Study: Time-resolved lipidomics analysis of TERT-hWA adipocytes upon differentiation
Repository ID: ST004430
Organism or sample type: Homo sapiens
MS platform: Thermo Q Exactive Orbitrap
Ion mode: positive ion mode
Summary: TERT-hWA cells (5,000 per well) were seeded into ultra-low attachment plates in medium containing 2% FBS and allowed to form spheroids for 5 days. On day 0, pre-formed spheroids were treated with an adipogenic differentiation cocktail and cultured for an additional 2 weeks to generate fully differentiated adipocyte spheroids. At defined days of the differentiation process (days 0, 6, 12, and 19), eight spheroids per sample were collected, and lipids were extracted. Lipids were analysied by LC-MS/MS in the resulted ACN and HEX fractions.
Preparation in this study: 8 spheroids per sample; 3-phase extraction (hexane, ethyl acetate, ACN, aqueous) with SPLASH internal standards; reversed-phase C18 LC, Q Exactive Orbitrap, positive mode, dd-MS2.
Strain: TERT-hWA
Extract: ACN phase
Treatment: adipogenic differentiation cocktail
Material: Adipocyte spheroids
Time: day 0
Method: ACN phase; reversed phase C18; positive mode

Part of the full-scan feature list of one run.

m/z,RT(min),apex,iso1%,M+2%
371.101,27.24,5.8e4,-,-
334.295,27.24,5.6e4,-,-
402.358,27.24,5.0e4,-,-
374.327,27.28,7.9e4,-,-
427.847,27.28,7.8e4,-,-
391.258,27.28,6.9e4,-,-
290.277,27.28,6.7e4,-,-
327.382,27.28,6.2e4,-,-
389.112,27.28,5.6e4,-,-
670.838,27.28,5.5e4,-,-
305.172,27.28,5.2e4,-,-
279.143,27.28,5.1e4,-,-
268.212,27.33,1.1e5,-,-
402.825,27.33,7.3e4,-,-
638.657,27.33,7.0e4,-,-
283.175,27.33,5.9e4,-,-
286.274,27.33,5.6e4,-,-
600.469,27.37,1.6e5,-,-
257.190,27.37,1.5e5,-,-
281.248,27.37,1.4e5,-,-
267.269,27.37,6.0e4,-,-
468.872,27.37,5.4e4,-,-
304.176,27.42,1.4e5,-,-
531.478,27.42,8.4e4,-,-
276.181,27.42,8.0e4,-,-
761.221,27.42,7.6e4,-,-
407.279,27.42,7.4e4,-,-
392.229,27.42,7.3e4,-,-
289.178,27.42,6.4e4,-,-
291.872,27.42,6.3e4,-,-
291.157,27.42,5.7e4,-,-
409.918,27.42,5.1e4,-,-
374.218,27.42,5.1e4,-,-
307.225,27.42,5.1e4,-,-
750.559,27.46,9.5e4,-,-
379.253,27.46,7.9e4,-,-
377.327,27.46,7.8e4,-,-
456.847,27.46,7.5e4,-,-
276.145,27.46,6.4e4,-,-
277.216,27.46,5.3e4,-,-
